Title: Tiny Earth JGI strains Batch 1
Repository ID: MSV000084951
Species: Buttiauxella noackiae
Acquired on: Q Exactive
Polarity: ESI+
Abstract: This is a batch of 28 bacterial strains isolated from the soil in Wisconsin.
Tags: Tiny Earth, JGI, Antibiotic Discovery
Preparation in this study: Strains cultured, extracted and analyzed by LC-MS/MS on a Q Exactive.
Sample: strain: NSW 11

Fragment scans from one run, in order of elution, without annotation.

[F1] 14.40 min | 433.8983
SHORT (up to 10%): m/z 70.0673, 75.0018, 76.9989, 89.0621, 105.0724, 119.0883, 175.0192, 200.2415, 210.9546, 240.2370, 331.1368
MEDIUM (10 to 50%): m/z 208.9576, 230.2525
TALL (over 50%): m/z 98.9866

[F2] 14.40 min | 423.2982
SHORT (up to 10%): m/z 70.0672, 75.0018, 76.9988, 89.0621, 105.0723, 119.0882, 175.0191, 200.2414, 210.9544, 240.2368, 320.9252
MEDIUM (10 to 50%): m/z 208.9574, 230.2523
TALL (over 50%): m/z 98.9866

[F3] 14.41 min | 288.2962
SHORT (up to 10%): m/z 57.0718, 69.0719, 75.0017, 81.0721, 95.0879, 105.0723, 116.0732, 221.1214
MEDIUM (10 to 50%): m/z 119.0881, 208.9572, 210.9543, 230.2522, 240.2366
TALL (over 50%): m/z 98.9865

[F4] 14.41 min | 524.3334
SHORT (up to 10%): m/z 57.0720, 72.0831, 229.1599
MEDIUM (10 to 50%): m/z 58.0673, 70.0675, 86.0990, 89.0623, 98.9869, 105.0727, 133.0891, 200.2420, 231.2566, 344.1892
TALL (over 50%): m/z 230.2531

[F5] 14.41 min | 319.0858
SHORT (up to 10%): m/z 57.0717, 75.0016, 76.9987, 105.0721, 116.0730, 212.9510, 230.2519, 241.2398, 288.2582
MEDIUM (10 to 50%): m/z 119.0879, 208.9570, 210.9540, 240.2363
TALL (over 50%): m/z 98.9864

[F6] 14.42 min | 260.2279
SHORT (up to 10%): m/z 71.0876, 75.0017, 95.0878, 221.1213
MEDIUM (10 to 50%): m/z 57.0718, 62.0619, 119.0880, 208.9571, 210.9541, 231.2554, 240.2364
TALL (over 50%): m/z 58.0670, 98.9864, 230.2520

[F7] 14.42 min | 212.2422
SHORT (up to 10%): m/z 71.0876, 81.0720, 83.0877, 95.0878, 109.1036
MEDIUM (10 to 50%): m/z 57.0718, 62.0620, 69.0719, 97.1035, 119.0881, 200.2411, 208.9571
TALL (over 50%): m/z 58.0670, 98.9865

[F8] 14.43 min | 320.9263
SHORT (up to 10%): m/z 57.0717, 75.0016, 76.9987, 116.0731, 212.9511, 230.2519, 241.2399, 318.9273, 320.9243
MEDIUM (10 to 50%): m/z 119.0880, 208.9571, 210.9541, 240.2363
TALL (over 50%): m/z 98.9864

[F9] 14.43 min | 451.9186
SHORT (up to 10%): m/z 70.0671, 75.0017, 76.9987, 89.0619, 105.0721, 120.0913, 210.9541, 230.2520, 241.2399, 320.9246
MEDIUM (10 to 50%): m/z 119.0880, 208.9571, 240.2364
TALL (over 50%): m/z 98.9864

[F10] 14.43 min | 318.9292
SHORT (up to 10%): m/z 57.0717, 75.0016, 76.9987, 105.0721, 116.0730, 212.9510, 230.2518, 241.2397, 318.9272
MEDIUM (10 to 50%): m/z 119.0879, 208.9570, 210.9540, 240.2363
TALL (over 50%): m/z 98.9864

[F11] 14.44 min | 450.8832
SHORT (up to 10%): m/z 70.0672, 75.0017, 76.9988, 89.0620, 105.0722, 120.0914, 133.0886, 208.9572, 210.9543, 230.2522, 241.2401
MEDIUM (10 to 50%): m/z 119.0881, 240.2366
TALL (over 50%): m/z 98.9865

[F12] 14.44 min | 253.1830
SHORT (up to 10%): m/z 71.0876, 75.0017, 95.0879, 221.1214
MEDIUM (10 to 50%): m/z 57.0718, 62.0620, 119.0881, 208.9572, 210.9542, 231.2555, 240.2364
TALL (over 50%): m/z 58.0670, 98.9865, 230.2521

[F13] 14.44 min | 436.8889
SHORT (up to 10%): m/z 75.0017, 76.9987, 89.0620, 105.0722, 120.0913, 133.0885, 210.9542, 241.2400, 423.2958
MEDIUM (10 to 50%): m/z 119.0880, 208.9571, 230.2521, 240.2365
TALL (over 50%): m/z 98.9864

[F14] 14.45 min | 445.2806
SHORT (up to 10%): m/z 70.0673, 75.0018, 76.9989, 89.0621, 105.0723, 120.0915, 133.0887, 208.9574, 210.9544, 230.2523, 241.2402
MEDIUM (10 to 50%): m/z 119.0882, 240.2368
TALL (over 50%): m/z 98.9866

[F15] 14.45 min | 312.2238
SHORT (up to 10%): m/z 57.0717, 75.0016, 89.0619, 95.0878, 105.0722, 116.0730, 120.0913, 241.2397
MEDIUM (10 to 50%): m/z 119.0879, 208.9570, 210.9540, 230.2519
TALL (over 50%): m/z 98.9864, 240.2363

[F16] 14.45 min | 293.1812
SHORT (up to 10%): m/z 81.0720, 89.0620, 95.0879, 105.0723, 116.0732, 288.2584
MEDIUM (10 to 50%): m/z 57.0718, 208.9572, 210.9543, 230.2521, 241.2400
TALL (over 50%): m/z 98.9865, 119.0881, 240.2366

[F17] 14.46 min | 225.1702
SHORT (up to 10%): m/z 69.0719, 71.0875, 81.0720, 95.0878, 200.2411, 210.9542, 212.2413, 221.1213
MEDIUM (10 to 50%): m/z 57.0718, 62.0619, 98.9865, 119.0880, 208.9572
TALL (over 50%): m/z 58.0670

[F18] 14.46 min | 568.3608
MEDIUM (10 to 50%): m/z 72.0831, 86.0989, 121.0678, 133.0891, 200.2419, 231.2565, 344.1890, 423.2979, 445.2806
TALL (over 50%): m/z 70.0674, 89.0623, 105.0727, 230.2530, 240.2375

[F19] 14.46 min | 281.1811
SHORT (up to 10%): m/z 81.0720, 89.0620, 95.0879, 105.0723, 109.1036, 165.0943
MEDIUM (10 to 50%): m/z 57.0718, 119.0881, 208.9572, 210.9543, 230.2522, 241.2400
TALL (over 50%): m/z 98.9865, 240.2366

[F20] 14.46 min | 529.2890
SHORT (up to 10%): m/z 72.0831, 86.0989, 200.2419, 344.1891
MEDIUM (10 to 50%): m/z 58.0672, 70.0674, 89.0623, 105.0727, 133.0891, 231.2565, 240.2375, 423.2979, 445.2805
TALL (over 50%): m/z 230.2530

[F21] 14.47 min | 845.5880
SHORT (up to 10%): m/z 120.0838, 461.2462
MEDIUM (10 to 50%): m/z 72.0831, 86.0989, 206.0505, 230.2531, 241.2411, 344.1891, 423.2980, 424.3014, 446.2841
TALL (over 50%): m/z 70.0674, 240.2376, 445.2807

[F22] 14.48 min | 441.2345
SHORT (up to 10%): m/z 57.0719, 70.0673, 119.0883, 121.0676, 133.0888, 208.9576, 231.2561, 423.2967
MEDIUM (10 to 50%): m/z 89.0621, 98.9867, 105.0724, 230.2526, 241.2405
TALL (over 50%): m/z 240.2370

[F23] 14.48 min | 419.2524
SHORT (up to 10%): m/z 57.0719, 70.0673, 119.0883, 121.0676, 133.0888, 165.0946, 208.9576, 231.2561
MEDIUM (10 to 50%): m/z 89.0621, 98.9867, 105.0724, 230.2526, 241.2404
TALL (over 50%): m/z 240.2370

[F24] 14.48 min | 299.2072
MEDIUM (10 to 50%): m/z 57.0718, 81.0721, 89.0620, 95.0879, 98.9866, 105.0724, 119.0882, 133.0888, 165.0945, 237.1169, 241.2403, 293.1801
TALL (over 50%): m/z 230.2524, 240.2368

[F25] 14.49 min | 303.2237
MEDIUM (10 to 50%): m/z 57.0718, 89.0620, 95.0879, 98.9865, 105.0723, 119.0882, 133.0887, 165.0943, 235.1738, 241.2402, 277.1849, 293.1800
TALL (over 50%): m/z 230.2523, 240.2367

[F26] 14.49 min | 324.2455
MEDIUM (10 to 50%): m/z 57.0718, 89.0621, 95.0880, 105.0724, 119.0882, 133.0888, 165.0945, 235.1740, 241.2404, 277.1852, 293.1802
TALL (over 50%): m/z 98.9866, 230.2525, 240.2369

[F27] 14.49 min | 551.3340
MEDIUM (10 to 50%): m/z 70.0674, 72.0831, 86.0989, 87.0466, 121.0678, 133.0891, 165.0949, 177.1163, 225.1325, 269.1596, 344.1892
TALL (over 50%): m/z 89.0623, 105.0727, 230.2531

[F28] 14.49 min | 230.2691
SHORT (up to 10%): m/z 71.0878, 95.0882, 98.9868, 161.0998, 195.1789, 200.2418, 219.1430, 221.1223
MEDIUM (10 to 50%): m/z 57.0720, 62.0622, 139.1150, 209.1220, 212.2421
TALL (over 50%): m/z 58.0672

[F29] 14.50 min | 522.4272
SHORT (up to 10%): m/z 165.0950
MEDIUM (10 to 50%): m/z 58.0673, 70.0675, 86.0990, 87.0466, 121.0679, 133.0892, 177.1164, 225.1326, 231.2566, 269.1597
TALL (over 50%): m/z 89.0623, 105.0727, 230.2532

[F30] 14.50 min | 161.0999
SHORT (up to 10%): m/z 62.0620, 69.0719, 81.0720, 83.0877, 95.0879, 105.0723, 109.1036, 133.1039, 146.0755
MEDIUM (10 to 50%): m/z 57.0718, 58.0670, 98.9777, 139.1145
TALL (over 50%): m/z 161.0992

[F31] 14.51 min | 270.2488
SHORT (up to 10%): m/z 71.0876, 81.0720, 89.0620, 95.0878, 98.9865, 179.1102, 231.2555, 236.1769, 237.1164
MEDIUM (10 to 50%): m/z 57.0718, 62.0620, 235.1735
TALL (over 50%): m/z 58.0670, 230.2520

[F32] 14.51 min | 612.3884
MEDIUM (10 to 50%): m/z 59.0513, 70.0675, 72.0831, 86.0990, 87.0466, 121.0679, 133.0891, 177.1164, 225.1325, 269.1597, 344.1891
TALL (over 50%): m/z 89.0623, 105.0727, 230.2531

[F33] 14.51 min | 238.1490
SHORT (up to 10%): m/z 71.0876, 81.0721, 95.0879, 98.9865, 179.1102, 221.1213, 236.1766
MEDIUM (10 to 50%): m/z 57.0718, 62.0620, 161.0993, 231.2554
TALL (over 50%): m/z 58.0670, 230.2519, 235.1734

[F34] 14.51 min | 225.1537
SHORT (up to 10%): m/z 69.0719, 71.0876, 81.0721, 83.0877, 95.0879, 98.9865, 109.1037, 179.1102, 221.1212
MEDIUM (10 to 50%): m/z 57.0718, 62.0620, 139.1145, 161.0993
TALL (over 50%): m/z 58.0670

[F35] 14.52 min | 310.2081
SHORT (up to 10%): m/z 89.0620, 95.0879, 105.0723, 119.0881, 133.0887, 159.1200, 230.2522
MEDIUM (10 to 50%): m/z 57.0718, 98.9865, 179.1102, 236.1770, 278.1880
TALL (over 50%): m/z 235.1736, 277.1846

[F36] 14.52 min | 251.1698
SHORT (up to 10%): m/z 62.0619, 71.0875, 81.0720, 95.0878, 98.9865, 161.0992, 221.1213, 231.2554
MEDIUM (10 to 50%): m/z 57.0718, 179.1101, 236.1767
TALL (over 50%): m/z 58.0670, 230.2520, 235.1733

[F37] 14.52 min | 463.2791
MEDIUM (10 to 50%): m/z 57.0719, 70.0674, 119.0885, 121.0677, 133.0890, 165.0947, 177.1162, 240.2374, 269.1594, 277.1857
TALL (over 50%): m/z 89.0622, 98.9868, 105.0726, 230.2529

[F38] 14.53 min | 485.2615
MEDIUM (10 to 50%): m/z 70.0674, 87.0465, 121.0677, 165.0947, 177.1162, 240.2374, 269.1594, 277.1858, 485.2610
TALL (over 50%): m/z 89.0622, 98.9868, 105.0726, 133.0890, 230.2529

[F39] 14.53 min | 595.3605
MEDIUM (10 to 50%): m/z 57.0720, 59.0513, 70.0674, 72.0831, 86.0990, 87.0466, 121.0678, 133.0891, 225.1325, 269.1596, 277.1859
TALL (over 50%): m/z 89.0623, 105.0727, 230.2531

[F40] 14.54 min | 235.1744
SHORT (up to 10%): m/z 62.0621, 159.1203, 161.0995, 175.1155, 180.1139, 183.1207, 203.1110, 221.1219, 231.2561
MEDIUM (10 to 50%): m/z 57.0719, 58.0671, 179.1105, 230.2527
TALL (over 50%): m/z 235.1741

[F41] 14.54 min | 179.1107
SHORT (up to 10%): m/z 57.0718, 81.0721, 91.0566, 95.0879, 98.9778, 121.0675, 133.1040, 146.0757, 175.1152, 179.1102
MEDIUM (10 to 50%): m/z 58.0671, 105.0724, 162.1026
TALL (over 50%): m/z 161.0993

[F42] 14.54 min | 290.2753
SHORT (up to 10%): m/z 89.0619, 95.0878, 98.9777, 105.0722, 133.0886, 159.1199, 183.1204, 230.2521
MEDIUM (10 to 50%): m/z 57.0717, 179.1101, 236.1768, 278.1878
TALL (over 50%): m/z 235.1734, 277.1844

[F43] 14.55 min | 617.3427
MEDIUM (10 to 50%): m/z 59.0513, 86.0989, 87.0466, 133.0891, 225.1324, 230.2530, 235.1745, 269.1596, 277.1859, 333.1445, 344.1890
TALL (over 50%): m/z 70.0674, 89.0623, 105.0727

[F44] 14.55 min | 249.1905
SHORT (up to 10%): m/z 62.0619, 69.0718, 81.0719, 89.0619, 95.0878, 161.0991, 180.1133, 221.1210
MEDIUM (10 to 50%): m/z 57.0717, 58.0669, 179.1099, 230.2517, 236.1763
TALL (over 50%): m/z 235.1730

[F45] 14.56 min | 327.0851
SHORT (up to 10%): m/z 98.9777, 121.0674, 299.1669, 327.0835
MEDIUM (10 to 50%): m/z 57.0718, 89.0619, 105.0723, 133.0886, 179.1102, 230.2521, 236.1770, 278.1881
TALL (over 50%): m/z 235.1736, 277.1847

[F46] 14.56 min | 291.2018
SHORT (up to 10%): m/z 89.0620, 95.0878, 98.9777, 105.0723, 133.0886, 159.1200, 183.1205, 230.2522
MEDIUM (10 to 50%): m/z 57.0718, 179.1102, 236.1769, 278.1879
TALL (over 50%): m/z 235.1735, 277.1846

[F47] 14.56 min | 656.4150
MEDIUM (10 to 50%): m/z 57.0720, 59.0513, 72.0831, 86.0990, 87.0466, 133.0891, 230.2531, 235.1745, 269.1597, 277.1860, 344.1892
TALL (over 50%): m/z 70.0675, 89.0623, 105.0727

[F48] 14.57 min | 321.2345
SHORT (up to 10%): m/z 89.0619, 98.9776, 105.0722, 133.0885, 159.1199, 219.1420, 230.2521, 249.1892
MEDIUM (10 to 50%): m/z 57.0717, 179.1101, 236.1768, 278.1879
TALL (over 50%): m/z 235.1734, 277.1845

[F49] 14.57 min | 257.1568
SHORT (up to 10%): m/z 62.0620, 81.0721, 89.0620, 95.0879, 161.0993, 180.1136, 221.1214, 231.2556
MEDIUM (10 to 50%): m/z 57.0718, 58.0670, 179.1102, 230.2522, 236.1767
TALL (over 50%): m/z 235.1734

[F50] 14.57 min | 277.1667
SHORT (up to 10%): m/z 123.0471, 133.0891, 159.1204, 180.1142, 219.1429, 230.2531, 237.1807, 249.1904
MEDIUM (10 to 50%): m/z 57.0720, 179.1108, 236.1779
TALL (over 50%): m/z 235.1745

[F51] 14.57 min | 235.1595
SHORT (up to 10%): m/z 62.0622, 159.1205, 175.1158, 182.0855
MEDIUM (10 to 50%): m/z 58.0672, 161.0998, 180.1142, 203.1113, 221.1222, 225.0479, 231.2565
TALL (over 50%): m/z 57.0720, 179.1108, 230.2531

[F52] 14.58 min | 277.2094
SHORT (up to 10%): m/z 123.0472, 133.0892, 180.1144, 230.2533, 237.1810, 240.2374, 249.1905
MEDIUM (10 to 50%): m/z 57.0720, 179.1109, 236.1781
TALL (over 50%): m/z 235.1747

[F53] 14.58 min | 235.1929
SHORT (up to 10%): m/z 62.0623, 81.0723, 83.0881, 133.0891, 180.1144
MEDIUM (10 to 50%): m/z 58.0673, 161.0999, 203.1112, 221.1224, 225.0482, 231.2566
TALL (over 50%): m/z 57.0720, 179.1110, 230.2532

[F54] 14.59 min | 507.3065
SHORT (up to 10%): m/z 106.0759, 131.0886
MEDIUM (10 to 50%): m/z 70.0674, 87.0466, 147.0838, 165.0948, 177.1162, 209.1219, 230.2529, 269.1594
TALL (over 50%): m/z 89.0622, 105.0726, 121.0677, 133.0890

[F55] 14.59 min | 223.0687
SHORT (up to 10%): m/z 62.0620
MEDIUM (10 to 50%): m/z 69.0719, 81.0721, 83.0878, 89.0620, 95.0879, 109.1037, 161.0994, 180.1137, 203.1107, 221.1215
TALL (over 50%): m/z 57.0718, 58.0670, 179.1103

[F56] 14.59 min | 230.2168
SHORT (up to 10%): m/z 83.0879, 95.0881, 109.1039, 133.0890, 202.2211
MEDIUM (10 to 50%): m/z 62.0622, 161.0997, 180.1140, 203.1112, 221.1221, 225.0478
TALL (over 50%): m/z 57.0719, 58.0672, 179.1107

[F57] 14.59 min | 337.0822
MEDIUM (10 to 50%): m/z 57.0719, 95.0880, 105.0724, 121.0676, 165.0945, 177.1159, 230.2525, 291.2010, 299.0675
TALL (over 50%): m/z 89.0621, 133.0888, 240.2370, 249.1899, 327.0843

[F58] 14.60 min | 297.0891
MEDIUM (10 to 50%): m/z 57.0718, 89.0619, 95.0878, 105.0723, 133.0886, 179.1102, 230.2522, 236.1770, 240.2365, 249.1894, 278.1881, 291.2005
TALL (over 50%): m/z 235.1736, 277.1847

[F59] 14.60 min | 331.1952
MEDIUM (10 to 50%): m/z 57.0718, 95.0880, 121.0676, 165.0946, 177.1159, 230.2525, 291.2010, 299.0675, 327.0843
TALL (over 50%): m/z 89.0621, 105.0724, 133.0888, 240.2370, 249.1899

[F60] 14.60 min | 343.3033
MEDIUM (10 to 50%): m/z 57.0719, 81.0722, 95.0881, 121.0677, 165.0947, 177.1161, 230.2527, 249.1900, 269.1591, 327.0845
TALL (over 50%): m/z 89.0622, 105.0725, 133.0889, 240.2372

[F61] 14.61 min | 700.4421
MEDIUM (10 to 50%): m/z 58.9626, 72.0832, 86.0990, 87.0467, 121.0679, 133.0892, 177.1164, 225.1327, 230.2532, 269.1599, 344.1893
TALL (over 50%): m/z 70.0675, 89.0624, 105.0727

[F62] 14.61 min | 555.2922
MEDIUM (10 to 50%): m/z 70.0674, 87.0465, 147.0837, 165.0947, 177.1161, 209.1218, 230.2527, 237.1171, 269.1592, 529.2877
TALL (over 50%): m/z 89.0622, 105.0725, 121.0677, 133.0889

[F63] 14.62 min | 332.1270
MEDIUM (10 to 50%): m/z 57.0719, 81.0722, 89.0621, 95.0880, 105.0725, 121.0676, 133.0889, 165.0946, 177.1160, 230.2527, 237.1172, 241.2406, 249.1900
TALL (over 50%): m/z 240.2371

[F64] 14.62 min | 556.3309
SHORT (up to 10%): m/z 230.2528
MEDIUM (10 to 50%): m/z 70.0674, 87.0465, 147.0837, 165.0947, 177.1161, 209.1218, 237.1172, 269.1593, 529.2877
TALL (over 50%): m/z 89.0622, 105.0725, 121.0677, 133.0889

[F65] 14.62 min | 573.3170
SHORT (up to 10%): m/z 230.2527
MEDIUM (10 to 50%): m/z 70.0674, 87.0465, 147.0837, 165.0947, 177.1161, 209.1218, 237.1172, 269.1592, 573.3151
TALL (over 50%): m/z 89.0622, 105.0725, 121.0677, 133.0889

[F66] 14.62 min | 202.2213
MEDIUM (10 to 50%): m/z 62.0620, 69.0719, 71.0876, 81.0720, 83.0877, 95.0878, 109.1036, 175.0190, 179.1102, 189.1311
TALL (over 50%): m/z 57.0718, 58.0670, 161.0993, 202.2205

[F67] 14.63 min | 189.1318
MEDIUM (10 to 50%): m/z 57.0717, 58.0670, 69.0719, 81.0720, 83.0877, 95.0878, 98.9776, 105.0722, 109.1036, 133.1038, 162.1025, 175.0189, 189.1310
TALL (over 50%): m/z 161.0992

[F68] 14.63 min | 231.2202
MEDIUM (10 to 50%): m/z 62.0619, 81.0720, 89.0619, 95.0878, 109.1036, 133.0885, 161.0992, 175.0189, 179.1101, 212.2048
TALL (over 50%): m/z 57.0717, 58.0670, 202.2204, 225.0471

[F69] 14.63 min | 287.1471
SHORT (up to 10%): m/z 81.0721, 109.1037, 121.0675, 177.1158
MEDIUM (10 to 50%): m/z 57.0718, 89.0620, 95.0879, 105.0724, 133.0887, 175.0191, 235.1738, 241.2402, 277.1848
TALL (over 50%): m/z 240.2367

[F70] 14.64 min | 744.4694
MEDIUM (10 to 50%): m/z 58.9626, 72.0832, 86.0990, 87.0466, 120.0838, 121.0679, 133.0892, 225.1326, 230.2532, 269.1598, 344.1894
TALL (over 50%): m/z 70.0675, 89.0623, 105.0727

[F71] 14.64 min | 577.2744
SHORT (up to 10%): m/z 70.0674, 131.0885
MEDIUM (10 to 50%): m/z 87.0465, 147.0837, 165.0947, 177.1161, 209.1217, 237.1172, 269.1592, 573.3140
TALL (over 50%): m/z 89.0622, 105.0725, 121.0676, 133.0889

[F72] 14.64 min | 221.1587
MEDIUM (10 to 50%): m/z 81.0720, 83.0876, 89.0619, 95.0877, 107.0515, 109.1035, 133.0674, 133.0885, 189.1309
TALL (over 50%): m/z 57.0717, 58.0670, 161.0991, 175.0188, 202.2203

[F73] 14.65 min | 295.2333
SHORT (up to 10%): m/z 95.0878, 179.1101
MEDIUM (10 to 50%): m/z 57.0717, 89.0619, 105.0722, 107.0515, 121.0673, 133.0885, 175.0189, 177.1155, 241.2399, 277.1846
TALL (over 50%): m/z 235.1735, 240.2364

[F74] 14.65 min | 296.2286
SHORT (up to 10%): m/z 179.1104
MEDIUM (10 to 50%): m/z 57.0718, 89.0620, 95.0879, 105.0724, 107.0517, 121.0675, 133.0888, 175.0192, 177.1158, 241.2403
TALL (over 50%): m/z 235.1739, 240.2369, 277.1851

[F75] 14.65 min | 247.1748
MEDIUM (10 to 50%): m/z 81.0721, 89.0620, 95.0879, 109.1037, 133.0887, 149.0627, 175.0190, 179.1102
TALL (over 50%): m/z 57.0718, 58.0670, 107.0516, 230.2521, 235.1736, 240.2365

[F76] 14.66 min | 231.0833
MEDIUM (10 to 50%): m/z 81.0720, 89.0620, 95.0878, 109.1036, 133.0886, 149.0627, 161.0992, 167.0736, 179.1102, 231.0823
TALL (over 50%): m/z 57.0718, 58.0670, 107.0516, 175.0189

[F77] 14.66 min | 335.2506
SHORT (up to 10%): m/z 165.0946
MEDIUM (10 to 50%): m/z 57.0719, 95.0880, 105.0725, 107.0518, 121.0676, 149.0629, 175.0193, 177.1159, 241.2405, 269.1590
TALL (over 50%): m/z 89.0621, 133.0888, 240.2370

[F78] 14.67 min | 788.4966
MEDIUM (10 to 50%): m/z 72.0832, 86.0990, 87.0467, 120.0839, 121.0679, 133.0892, 177.1164, 230.2532, 269.1599, 335.1606, 344.1895
TALL (over 50%): m/z 70.0675, 89.0624, 105.0728

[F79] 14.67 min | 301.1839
MEDIUM (10 to 50%): m/z 89.0621, 95.0880, 105.0724, 133.0888, 149.0629, 167.0738, 175.0192, 177.1159, 301.1832
TALL (over 50%): m/z 57.0718, 107.0517, 235.1740, 240.2369, 277.1852

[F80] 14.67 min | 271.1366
MEDIUM (10 to 50%): m/z 58.0670, 89.0619, 95.0878, 133.0886, 149.0626, 167.0735, 175.0189, 179.1101, 230.2521, 236.1769, 240.2365
TALL (over 50%): m/z 57.0718, 107.0515, 235.1735

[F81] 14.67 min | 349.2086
MEDIUM (10 to 50%): m/z 57.0719, 87.0465, 95.0880, 105.0725, 121.0676, 165.0946, 167.0227, 177.1160, 185.0337, 269.1591, 301.1835
TALL (over 50%): m/z 89.0621, 133.0889, 240.2372

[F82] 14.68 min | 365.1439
MEDIUM (10 to 50%): m/z 57.0719, 69.0470, 87.0465, 95.0881, 105.0726, 121.0677, 165.0947, 177.1161, 230.2528, 240.2373, 269.1593, 335.1597
TALL (over 50%): m/z 89.0622, 133.0890

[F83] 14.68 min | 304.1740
MEDIUM (10 to 50%): m/z 105.0724, 121.0675, 167.0737, 177.1158, 240.2368, 301.1830
TALL (over 50%): m/z 57.0718, 89.0620, 107.0517, 133.0888, 149.0628, 175.0191, 235.1738, 277.1850

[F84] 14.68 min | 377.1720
MEDIUM (10 to 50%): m/z 57.0719, 69.0469, 87.0465, 121.0677, 147.0836, 165.0947, 177.1161, 230.2528, 240.2373, 269.1592, 335.1597
TALL (over 50%): m/z 89.0622, 105.0725, 133.0889

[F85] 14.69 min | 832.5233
MEDIUM (10 to 50%): m/z 72.0832, 86.0990, 87.0466, 120.0839, 121.0679, 133.0892, 225.1327, 269.1598, 336.1641, 344.1894
TALL (over 50%): m/z 70.0675, 89.0624, 105.0728, 335.1606

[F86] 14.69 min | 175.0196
SHORT (up to 10%): m/z 57.0718, 58.0670, 81.0721, 95.0879, 98.9778, 105.0360, 108.0549, 109.1036, 163.0786, 167.0736
MEDIUM (10 to 50%): m/z 149.0627, 161.0993, 175.0190
TALL (over 50%): m/z 107.0516

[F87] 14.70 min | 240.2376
SHORT (up to 10%): m/z 95.0878, 108.0548, 179.1101, 236.1769
MEDIUM (10 to 50%): m/z 57.0717, 58.0670, 149.0626, 167.0735, 175.0189, 193.1261, 230.2521, 231.0823, 235.1735
TALL (over 50%): m/z 107.0515

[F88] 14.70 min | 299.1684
MEDIUM (10 to 50%): m/z 57.0717, 89.0619, 95.0878, 105.0723, 121.0673, 133.0886, 167.0735, 175.0189, 177.1155, 231.0823, 235.1735, 277.1847
TALL (over 50%): m/z 107.0515, 149.0626

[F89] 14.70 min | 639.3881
SHORT (up to 10%): m/z 70.0673, 106.0759
MEDIUM (10 to 50%): m/z 87.0465, 131.0885, 147.0836, 165.0946, 177.1160, 269.1592, 335.1598, 617.3419
TALL (over 50%): m/z 89.0621, 105.0725, 121.0676, 133.0889

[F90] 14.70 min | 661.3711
SHORT (up to 10%): m/z 106.0759, 617.3420
MEDIUM (10 to 50%): m/z 70.0674, 87.0465, 131.0885, 147.0837, 165.0947, 177.1161, 269.1593, 335.1599
TALL (over 50%): m/z 89.0622, 105.0725, 121.0677, 133.0889

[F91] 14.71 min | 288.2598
MEDIUM (10 to 50%): m/z 89.0619, 105.0723, 133.0886, 137.0624, 167.0735, 175.0189, 231.0823, 235.1735, 277.1846
TALL (over 50%): m/z 57.0717, 107.0515, 149.0626, 193.1260, 249.1893
